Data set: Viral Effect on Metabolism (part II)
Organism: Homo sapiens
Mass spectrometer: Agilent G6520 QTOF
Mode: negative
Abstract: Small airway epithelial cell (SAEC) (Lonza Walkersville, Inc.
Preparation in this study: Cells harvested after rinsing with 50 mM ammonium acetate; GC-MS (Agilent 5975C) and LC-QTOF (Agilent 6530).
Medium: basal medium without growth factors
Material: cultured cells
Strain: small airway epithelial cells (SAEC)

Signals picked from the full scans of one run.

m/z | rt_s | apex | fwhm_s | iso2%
173.959 | 160 | 1.1e3 | 11 | -
209.069 | 161 | 3.7e3 | 57 | -
353.048 | 161 | 3.3e3 | 7 | -
381.073 | 161 | 1.9e3 | 27 | -
439.083 | 161 | 1.8e3 | 29 | -
415.040 | 161 | 1.7e3 | 52 | -
759.150 | 161 | 1.1e3 | 46 | -
281.031 | 162 | 2.5e3 | 39 | -
403.134 | 162 | 2.0e3 | 61 | -
454.137 | 162 | 1.2e3 | 30 | -
764.545 | 162 | 1.1e3 | 12 | -
289.078 | 162 | 1.1e3 | 7 | -
694.955 | 163 | 3.2e3 | 21 | -
405.108 | 163 | 2.2e3 | 25 | -
585.180 | 163 | 1.4e3 | 24 | -
630.958 | 163 | 1.1e3 | 13 | -
580.963 | 164 | 1.5e3 | 18 | -
202.056 | 164 | 1.2e3 | 22 | -
644.958 | 165 | 3.4e3 | 11 | -
848.406 | 165 | 1.5e3 | 7 | -
543.155 | 165 | 1.1e3 | 58 | -
819.523 | 166 | 2.6e3 | 8 | -
659.510 | 166 | 1.4e3 | 11 | -
564.400 | 166 | 1.4e3 | 5 | -
821.532 | 167 | 3.9e3 | 7 | -
401.055 | 167 | 3.8e3 | 34 | -
825.562 | 167 | 3.3e3 | 9 | -
530.966 | 167 | 1.8e3 | 33 | -
562.385 | 167 | 1.7e3 | 9 | -
165.021 | 167 | 1.3e3 | 23 | -
287.100 | 167 | 1.2e3 | 51 | -
793.504 | 168 | 3.1e3 | 9 | -
1141.664 | 168 | 1.8e3 | 10 | 48
1139.647 | 168 | 1.7e3 | 9 | -
1137.631 | 168 | 1.4e3 | 8 | -
1113.634 | 169 | 3.6e3 | 9 | -
594.962 | 169 | 3.0e3 | 29 | -
1111.619 | 169 | 1.1e3 | 15 | -
761.554 | 169 | 1.1e3 | 13 | -
401.306 | 169 | 1.1e3 | 30 | -
767.486 | 170 | 3.9e3 | 9 | -
759.514 | 170 | 2.2e3 | 5 | -
742.526 | 171 | 2.4e3 | 10 | -
1085.607 | 171 | 1.5e3 | 8 | -
534.351 | 171 | 1.5e3 | 6 | -
596.332 | 171 | 1.3e3 | 9 | -
544.964 | 172 | 3.3e3 | 25 | -
365.244 | 172 | 2.9e3 | 6 | -
327.112 | 172 | 2.5e3 | 38 | -
480.970 | 172 | 2.0e3 | 38 | -
715.475 | 172 | 1.5e3 | 9 | -
349.237 | 172 | 1.2e3 | 6 | -
409.260 | 173 | 2.3e3 | 10 | -
1061.602 | 173 | 1.8e3 | 17 | -
288.072 | 173 | 1.7e3 | 37 | -
815.400 | 173 | 1.3e3 | 7 | -
530.320 | 174 | 3.3e3 | 10 | -
444.972 | 174 | 2.5e3 | 41 | -
1117.662 | 174 | 2.4e3 | 16 | -
506.318 | 174 | 2.3e3 | 8 | -
453.282 | 174 | 1.6e3 | 23 | -
483.299 | 174 | 1.2e3 | 9 | -
395.246 | 175 | 4.0e3 | 8 | -
806.430 | 175 | 3.3e3 | 11 | -
430.973 | 175 | 2.6e3 | 41 | -
439.274 | 175 | 1.9e3 | 9 | -
693.335 | 175 | 1.1e3 | 7 | -
263.044 | 175 | 1.1e3 | 11 | -
513.309 | 176 | 3.7e3 | 11 | -
691.454 | 176 | 2.9e3 | 17 | -
494.968 | 176 | 2.7e3 | 37 | -
585.175 | 176 | 1.3e3 | 26 | -
528.310 | 176 | 1.3e3 | 8 | -
804.416 | 177 | 3.0e3 | 12 | -
723.346 | 177 | 2.9e3 | 9 | -
557.333 | 177 | 2.3e3 | 9 | -
663.326 | 177 | 2.0e3 | 9 | -
767.373 | 177 | 1.6e3 | 10 | -
601.362 | 177 | 1.5e3 | 8 | -
424.115 | 177 | 1.5e3 | 58 | -
716.513 | 177 | 1.3e3 | 7 | -
194.057 | 177 | 1.3e3 | 25 | -
526.288 | 177 | 1.2e3 | 11 | -
504.305 | 178 | 2.3e3 | 11 | -
844.409 | 178 | 2.3e3 | 11 | 37
822.421 | 179 | 2.9e3 | 16 | -
472.178 | 179 | 2.5e3 | 28 | -
394.975 | 179 | 2.3e3 | 44 | -
709.370 | 179 | 2.2e3 | 5 | -
529.303 | 179 | 2.1e3 | 15 | -
383.065 | 179 | 1.1e3 | 25 | -
485.277 | 180 | 4.0e3 | 10 | -
649.311 | 180 | 3.5e3 | 9 | -
368.975 | 180 | 2.1e3 | 9 | -
665.306 | 180 | 1.2e3 | 14 | -
257.047 | 180 | 1.1e3 | 46 | -
455.268 | 180 | 1.1e3 | 12 | -
739.341 | 181 | 2.3e3 | 9 | 23
842.392 | 181 | 1.8e3 | 14 | -
818.396 | 181 | 1.3e3 | 12 | -
439.076 | 181 | 1.1e3 | 13 | -
367.216 | 182 | 3.5e3 | 10 | -
411.240 | 182 | 2.0e3 | 12 | -
794.392 | 182 | 1.8e3 | 15 | -
330.979 | 183 | 3.4e3 | 51 | -
693.467 | 183 | 2.2e3 | 18 | -
537.247 | 183 | 1.4e3 | 9 | -
282.251 | 183 | 1.2e3 | 27 | -
641.248 | 184 | 1.9e3 | 8 | -
267.092 | 184 | 1.6e3 | 36 | -
349.205 | 185 | 2.3e3 | 9 | -
474.261 | 185 | 2.2e3 | 8 | -
381.080 | 185 | 2.0e3 | 26 | -
344.981 | 185 | 1.8e3 | 58 | -
749.169 | 185 | 1.1e3 | 30 | -
395.387 | 186 | 1.8e3 | 15 | -
483.131 | 186 | 1.5e3 | 62 | -
448.257 | 186 | 1.1e3 | 25 | -
439.084 | 187 | 1.6e3 | 26 | -
792.378 | 188 | 2.7e3 | 15 | -
253.019 | 188 | 1.8e3 | 38 | -
681.313 | 188 | 1.5e3 | 13 | -
401.056 | 189 | 3.7e3 | 12 | -
250.143 | 189 | 2.8e3 | 6 | -
509.217 | 190 | 2.2e3 | 9 | -
368.359 | 190 | 1.5e3 | 11 | -
335.193 | 190 | 1.4e3 | 7 | -
818.582 | 190 | 1.1e3 | 23 | -
1041.039 | 192 | 2.8e3 | 5 | -
984.999 | 192 | 2.1e3 | 7 | -
365.101 | 192 | 2.0e3 | 89 | -
261.057 | 192 | 1.9e3 | 28 | -
316.116 | 192 | 1.3e3 | 51 | -
391.356 | 192 | 1.3e3 | 10 | -
407.058 | 192 | 1.2e3 | 27 | -
255.377 | 192 | 1.2e3 | 38 | -
400.201 | 193 | 3.6e3 | 9 | -
667.299 | 193 | 3.5e3 | 9 | -
286.102 | 193 | 2.6e3 | 68 | -
244.985 | 193 | 1.7e3 | 14 | -
561.161 | 193 | 1.1e3 | 29 | -
183.014 | 194 | 1.5e3 | 26 | -
397.332 | 194 | 1.1e3 | 13 | -
342.272 | 195 | 2.1e3 | 11 | -
251.133 | 195 | 2.0e3 | 10 | -
539.140 | 195 | 1.8e3 | 63 | -
242.078 | 195 | 1.4e3 | 62 | -
135.971 | 195 | 1.3e3 | 60 | -
151.057 | 195 | 1.1e3 | 26 | -
460.246 | 195 | 1.1e3 | 7 | -
363.326 | 196 | 1.5e3 | 14 | -
499.138 | 196 | 1.3e3 | 51 | -
401.306 | 196 | 1.2e3 | 14 | -
684.381 | 196 | 1.2e3 | 6 | -
180.991 | 197 | 3.9e3 | 50 | -
653.283 | 197 | 3.1e3 | 10 | -
307.160 | 198 | 2.0e3 | 13 | -
446.227 | 198 | 1.4e3 | 7 | -
340.329 | 198 | 1.3e3 | 8 | -
165.021 | 198 | 1.2e3 | 29 | -
339.326 | 199 | 3.1e3 | 11 | -
201.036 | 199 | 1.6e3 | 53 | -
417.035 | 199 | 1.1e3 | 18 | -
237.111 | 200 | 1.8e3 | 7 | -
125.011 | 200 | 1.4e3 | 45 | -
579.213 | 200 | 1.3e3 | 34 | -
287.102 | 200 | 1.2e3 | 36 | -
152.038 | 200 | 1.1e3 | 71 | -
327.256 | 201 | 2.7e3 | 5 | -
370.278 | 201 | 2.0e3 | 12 | -
415.038 | 201 | 1.5e3 | 14 | -
366.112 | 201 | 1.4e3 | 9 | -
639.269 | 201 | 1.3e3 | 12 | -
461.048 | 201 | 1.2e3 | 14 | -
325.019 | 201 | 1.1e3 | 17 | -
401.054 | 202 | 3.1e3 | 12 | -
170.079 | 202 | 1.6e3 | 17 | -
476.165 | 202 | 1.6e3 | 24 | -
130.993 | 203 | 3.4e3 | 56 | -
194.988 | 203 | 1.9e3 | 21 | -
836.295 | 203 | 1.2e3 | 19 | -
494.181 | 204 | 2.9e3 | 21 | -
280.984 | 204 | 2.5e3 | 17 | -
476.160 | 204 | 1.3e3 | 12 | -
275.166 | 204 | 1.1e3 | 14 | -
313.237 | 205 | 3.6e3 | 10 | -
335.295 | 205 | 1.9e3 | 12 | -
565.218 | 205 | 1.5e3 | 7 | -
388.815 | 205 | 1.2e3 | 172 | -
333.279 | 206 | 2.7e3 | 10 | -
356.173 | 206 | 2.4e3 | 49 | -
212.086 | 206 | 2.1e3 | 13 | -
499.362 | 206 | 1.7e3 | 14 | -
912.565 | 206 | 1.4e3 | 16 | -
914.583 | 207 | 1.8e3 | 15 | -
369.294 | 207 | 1.1e3 | 13 | -
915.592 | 208 | 2.5e3 | 17 | 34
368.260 | 208 | 1.9e3 | 10 | -
275.105 | 208 | 1.3e3 | 53 | -
138.020 | 208 | 1.1e3 | 58 | -
911.563 | 209 | 2.9e3 | 13 | -
211.070 | 209 | 2.6e3 | 12 | -
315.251 | 209 | 1.2e3 | 19 | -
344.140 | 210 | 3.6e3 | 9 | -
551.199 | 210 | 3.5e3 | 14 | 19
913.579 | 210 | 3.2e3 | 15 | -
909.547 | 210 | 2.3e3 | 16 | -
299.257 | 211 | 3.4e3 | 24 | -
325.277 | 211 | 2.9e3 | 12 | -
429.309 | 211 | 2.0e3 | 14 | -
132.998 | 211 | 1.5e3 | 23 | -
907.534 | 211 | 1.3e3 | 15 | -
871.564 | 212 | 3.2e3 | 15 | -
881.517 | 212 | 2.1e3 | 15 | -
171.101 | 212 | 1.3e3 | 11 | -
214.051 | 212 | 1.3e3 | 65 | -
625.378 | 213 | 3.9e3 | 14 | 16
463.323 | 213 | 3.4e3 | 15 | -
354.246 | 213 | 3.1e3 | 11 | -
327.252 | 213 | 1.8e3 | 10 | -
869.552 | 213 | 1.2e3 | 17 | -
416.284 | 213 | 1.2e3 | 11 | -
249.151 | 214 | 1.3e3 | 6 | -
461.250 | 215 | 3.5e3 | 8 | -
373.294 | 215 | 2.7e3 | 12 | -
422.323 | 215 | 2.7e3 | 12 | -
365.264 | 215 | 2.4e3 | 52 | -
843.536 | 215 | 2.2e3 | 15 | -
875.580 | 215 | 2.1e3 | 13 | -
850.565 | 215 | 1.1e3 | 16 | -
848.566 | 216 | 3.2e3 | 16 | -
306.251 | 216 | 3.2e3 | 13 | -
478.321 | 216 | 1.5e3 | 14 | -
670.348 | 216 | 1.4e3 | 16 | -
369.111 | 216 | 1.2e3 | 13 | -
403.305 | 217 | 3.2e3 | 14 | -
303.233 | 218 | 3.1e3 | 15 | -
195.067 | 218 | 2.5e3 | 13 | -
315.252 | 218 | 1.5e3 | 11 | -
220.067 | 218 | 1.2e3 | 29 | -
295.129 | 218 | 1.2e3 | 8 | -
849.562 | 219 | 3.0e3 | 16 | -
728.386 | 219 | 1.9e3 | 15 | -
507.327 | 219 | 1.5e3 | 14 | -
817.523 | 219 | 1.3e3 | 16 | -
511.348 | 219 | 1.2e3 | 11 | -
855.501 | 220 | 2.3e3 | 17 | -
230.992 | 220 | 1.4e3 | 17 | -
389.302 | 220 | 1.1e3 | 12 | -
212.070 | 221 | 2.0e3 | 17 | -
171.103 | 221 | 1.4e3 | 17 | -
125.015 | 221 | 1.1e3 | 13 | -
901.547 | 221 | 1.1e3 | 18 | -
369.117 | 222 | 1.4e3 | 18 | -
461.302 | 222 | 1.3e3 | 7 | -
181.069 | 223 | 3.8e3 | 49 | -
366.113 | 223 | 1.5e3 | 9 | -
216.037 | 223 | 1.3e3 | 27 | -
619.231 | 224 | 1.5e3 | 18 | -
286.100 | 224 | 1.4e3 | 11 | -
314.219 | 224 | 1.3e3 | 14 | -
400.113 | 224 | 1.2e3 | 18 | -
972.580 | 224 | 1.2e3 | 17 | -
401.288 | 224 | 1.2e3 | 18 | -
277.216 | 225 | 2.5e3 | 12 | -
528.161 | 225 | 1.7e3 | 27 | -
273.104 | 225 | 1.4e3 | 21 | -
275.107 | 225 | 1.4e3 | 14 | -
903.559 | 225 | 1.3e3 | 17 | 67
497.151 | 225 | 1.1e3 | 8 | -
597.342 | 226 | 3.7e3 | 15 | -
598.246 | 226 | 2.0e3 | 13 | -
726.372 | 226 | 2.0e3 | 15 | -
829.484 | 226 | 1.8e3 | 16 | -
210.075 | 226 | 1.7e3 | 22 | -
339.204 | 226 | 1.1e3 | 9 | -
781.482 | 227 | 2.4e3 | 15 | -
394.292 | 227 | 1.9e3 | 14 | -
283.030 | 227 | 1.7e3 | 29 | -
791.504 | 227 | 1.2e3 | 15 | -
435.296 | 228 | 2.9e3 | 13 | -
101.024 | 228 | 2.4e3 | 39 | -
71.014 | 228 | 2.3e3 | 40 | -
537.317 | 228 | 1.7e3 | 16 | -
803.470 | 228 | 1.4e3 | 12 | -
149.043 | 228 | 1.3e3 | 8 | -
311.160 | 229 | 2.3e3 | 13 | -
538.308 | 229 | 1.9e3 | 16 | -
298.143 | 230 | 2.0e3 | 37 | -
131.033 | 230 | 1.5e3 | 31 | -
410.189 | 230 | 1.3e3 | 7 | -
273.107 | 230 | 1.2e3 | 15 | -
511.298 | 231 | 3.6e3 | 19 | -
533.285 | 231 | 3.3e3 | 18 | -
251.201 | 231 | 3.1e3 | 12 | -
398.118 | 231 | 1.4e3 | 14 | -
318.122 | 231 | 1.2e3 | 22 | -
143.035 | 232 | 2.2e3 | 41 | -
356.220 | 232 | 1.4e3 | 11 | -
851.523 | 232 | 1.2e3 | 15 | -
836.290 | 232 | 1.2e3 | 18 | -
473.203 | 233 | 3.4e3 | 54 | -
366.108 | 233 | 1.5e3 | 19 | -
272.108 | 234 | 2.0e3 | 48 | -
239.125 | 234 | 1.4e3 | 16 | -
531.271 | 234 | 1.4e3 | 17 | -
216.038 | 234 | 1.2e3 | 19 | -
337.243 | 235 | 3.7e3 | 62 | -
984.997 | 235 | 2.7e3 | 4 | -
956.976 | 235 | 2.5e3 | 5 | -
261.058 | 235 | 2.4e3 | 27 | -
125.011 | 235 | 2.3e3 | 10 | -
347.012 | 235 | 1.8e3 | 20 | -
137.030 | 235 | 1.8e3 | 9 | -
413.125 | 235 | 1.7e3 | 23 | -
1037.071 | 235 | 1.4e3 | 69 | -
691.975 | 235 | 1.3e3 | 121 | -
132.996 | 235 | 1.2e3 | 24 | -
183.013 | 235 | 1.2e3 | 15 | -
851.404 | 236 | 3.1e3 | 18 | -
180.995 | 236 | 1.3e3 | 33 | -
534.289 | 236 | 1.1e3 | 17 | -
474.207 | 237 | 1.1e3 | 16 | -
311.155 | 238 | 2.0e3 | 11 | -
345.242 | 238 | 1.1e3 | 14 | -
447.134 | 239 | 2.8e3 | 15 | -
357.184 | 239 | 2.5e3 | 15 | -
243.064 | 239 | 1.9e3 | 37 | -
611.261 | 239 | 1.1e3 | 41 | -
620.237 | 239 | 1.1e3 | 53 | -
274.056 | 240 | 1.3e3 | 9 | -
415.040 | 240 | 1.2e3 | 29 | -
241.076 | 240 | 1.2e3 | 9 | -
234.042 | 241 | 4.0e3 | 70 | -
321.239 | 241 | 1.2e3 | 15 | -
314.104 | 242 | 3.2e3 | 67 | -
394.193 | 242 | 1.4e3 | 52 | -
499.146 | 242 | 1.2e3 | 40 | -
453.279 | 242 | 1.1e3 | 14 | -
239.077 | 243 | 2.8e3 | 21 | -
315.253 | 243 | 2.4e3 | 52 | -
125.015 | 243 | 1.2e3 | 13 | -
248.048 | 243 | 1.1e3 | 34 | -
502.151 | 244 | 3.3e3 | 67 | -
410.189 | 244 | 1.3e3 | 32 | -
237.092 | 244 | 1.2e3 | 40 | -
484.270 | 244 | 1.2e3 | 14 | -
423.103 | 244 | 1.2e3 | 8 | -
540.163 | 244 | 1.1e3 | 10 | -
311.219 | 245 | 1.7e3 | 38 | -
274.053 | 245 | 1.3e3 | 68 | -
129.091 | 245 | 1.3e3 | 47 | -
324.262 | 245 | 1.2e3 | 14 | -
388.122 | 245 | 1.2e3 | 19 | -
115.070 | 246 | 1.9e3 | 25 | -
223.170 | 246 | 1.2e3 | 16 | -
330.078 | 246 | 1.1e3 | 54 | -
406.119 | 246 | 1.1e3 | 13 | -
195.046 | 246 | 1.1e3 | 16 | -
270.214 | 247 | 2.5e3 | 8 | -
229.143 | 247 | 1.8e3 | 9 | -
265.149 | 247 | 1.6e3 | 51 | -
403.140 | 247 | 1.3e3 | 21 | -
469.165 | 247 | 1.1e3 | 32 | -
346.129 | 248 | 2.6e3 | 65 | -
205.054 | 248 | 1.9e3 | 116 | -
295.125 | 250 | 2.2e3 | 33 | -
291.102 | 250 | 1.9e3 | 71 | -
253.112 | 250 | 1.6e3 | 8 | -
273.106 | 250 | 1.4e3 | 12 | -
518.132 | 251 | 2.3e3 | 63 | -
494.164 | 251 | 1.5e3 | 12 | -
330.142 | 252 | 3.6e3 | 53 | -
202.053 | 252 | 2.3e3 | 82 | -
258.153 | 252 | 1.7e3 | 20 | -
152.037 | 253 | 2.8e3 | 13 | -
516.146 | 253 | 2.2e3 | 59 | -
70.067 | 253 | 2.2e3 | 58 | -
503.158 | 253 | 1.6e3 | 60 | -
339.199 | 253 | 1.1e3 | 39 | -
497.146 | 254 | 1.7e3 | 66 | -
355.153 | 254 | 1.6e3 | 52 | -
562.169 | 254 | 1.3e3 | 45 | -
397.156 | 254 | 1.1e3 | 27 | -
619.229 | 255 | 2.1e3 | 44 | -
194.058 | 255 | 1.8e3 | 81 | -
406.114 | 255 | 1.3e3 | 21 | -
309.165 | 255 | 1.3e3 | 9 | -
423.108 | 255 | 1.2e3 | 9 | -
255.376 | 255 | 1.2e3 | 35 | -
242.081 | 255 | 1.1e3 | 23 | -
334.141 | 255 | 1.1e3 | 75 | -
293.178 | 256 | 2.7e3 | 28 | -
262.074 | 256 | 1.5e3 | 116 | -
482.173 | 256 | 1.5e3 | 64 | -
635.204 | 256 | 1.2e3 | 38 | -
420.137 | 256 | 1.2e3 | 45 | -
327.152 | 256 | 1.1e3 | 10 | -
381.083 | 257 | 3.1e3 | 86 | -
344.135 | 257 | 2.8e3 | 16 | -
